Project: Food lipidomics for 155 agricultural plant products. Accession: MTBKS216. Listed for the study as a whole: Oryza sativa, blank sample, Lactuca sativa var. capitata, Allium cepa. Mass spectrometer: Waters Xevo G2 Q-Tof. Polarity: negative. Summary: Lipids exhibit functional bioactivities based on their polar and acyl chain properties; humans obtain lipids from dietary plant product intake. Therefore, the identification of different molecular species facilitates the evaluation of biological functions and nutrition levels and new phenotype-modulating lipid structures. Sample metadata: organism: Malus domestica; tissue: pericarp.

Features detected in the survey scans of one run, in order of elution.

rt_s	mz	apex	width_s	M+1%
709	109.040	5.9e2	3	-
709	197.809	3.7e2	1	-
709	157.932	2.8e2	2	-
710	144.882	5.7e2	1	-
710	219.844	2.4e2	4	-
710	124.052	1.2e2	3	-
710	159.981	3.2e2	2	-
710	123.056	1.5e2	3	-
710	485.273	1.3e2	2	-
710	162.893	1.3e2	2	-
711	139.009	2.8e2	2	-
711	134.033	2.2e2	1	-
711	121.031	1.7e2	3	-
711	127.048	1.3e2	2	-
711	181.938	2.0e2	1	-
711	671.461	1.5e2	1	-
711	669.445	1.1e2	1	-
712	320.717	2.6e2	3	-
712	195.815	2.1e2	2	-
712	695.465	2.2e2	4	-
712	697.484	9.7e1	3	-
712	144.885	2.6e2	1	-
712	144.923	1.3e2	1	-
713	106.039	3.7e2	1	-
713	671.470	1.5e2	1	-
713	158.973	5.6e2	2	-
713	322.720	3.8e2	2	-
713	299.198	5.3e2	2	-
713	147.031	1.8e2	5	-
713	139.008	1.5e2	1	-
714	142.882	4.4e2	2	-
714	221.842	1.4e2	3	-
714	320.722	3.4e2	3	-
714	144.881	2.3e2	1	-
714	137.027	9.7e1	2	-
714	282.917	1.7e2	2	-
714	265.143	9.8e1	2	-
715	219.850	1.8e2	2	-
715	318.716	1.5e2	2	-
715	119.945	1.4e2	3	-
715	146.880	1.1e2	4	-
715	106.042	2.0e2	4	-
715	169.873	1.3e2	2	-
716	148.049	2.2e2	1	-
716	344.187	3.4e2	1	-
716	320.716	3.0e2	2	-
716	492.111	1.2e2	2	-
717	319.224	1.2e2	2	-
717	179.860	1.2e2	2	-
717	693.426	1.6e2	2	-
717	144.883	4.0e2	7	-
717	124.048	1.1e2	3	-
717	669.459	2.2e2	2	-
717	130.992	1.5e2	3	-
717	243.895	9.8e1	2	-
718	217.994	1.4e2	1	-
718	160.893	1.6e2	1	-
718	318.728	1.4e2	1	-
718	134.035	1.8e2	2	-
718	255.828	1.2e2	2	-
719	142.885	2.6e2	2	-
719	319.232	1.0e2	2	-
719	300.207	2.9e2	3	-
719	320.713	2.8e2	2	-
719	159.976	1.9e2	2	-
720	299.204	5.3e2	5	-
720	221.845	1.9e2	1	-
720	322.705	1.7e2	1	-
720	187.939	2.4e2	1	-
721	146.966	2.9e2	3	-
721	282.916	1.7e2	2	-
721	142.880	2.8e2	2	-
721	226.892	9.7e1	2	-
721	136.048	4.4e2	2	-
721	320.719	3.5e2	7	-
721	115.005	2.4e2	2	-
721	199.810	1.6e2	2	-
722	109.039	5.3e2	2	-
722	146.970	3.6e2	2	-
722	159.977	2.5e2	2	-
722	106.038	2.2e2	1	-
722	119.945	1.0e2	2	-
723	322.725	3.7e2	3	-
723	320.711	2.2e2	2	-
723	101.936	1.0e2	3	-
723	197.810	2.6e2	3	-
723	696.476	1.0e2	2	-
724	299.201	5.0e2	2	-
724	322.714	4.2e2	3	-
724	182.840	1.7e2	2	-
724	129.023	1.4e2	2	-
724	151.054	1.3e2	1	-
724	148.053	1.1e2	3	-
724	162.895	1.7e2	3	-
724	137.030	2.2e2	2	-
724	695.465	1.9e2	1	-
725	144.881	3.5e2	4	-
725	146.964	2.3e2	2	-
725	221.835	1.9e2	2	-
725	669.447	1.6e2	2	-
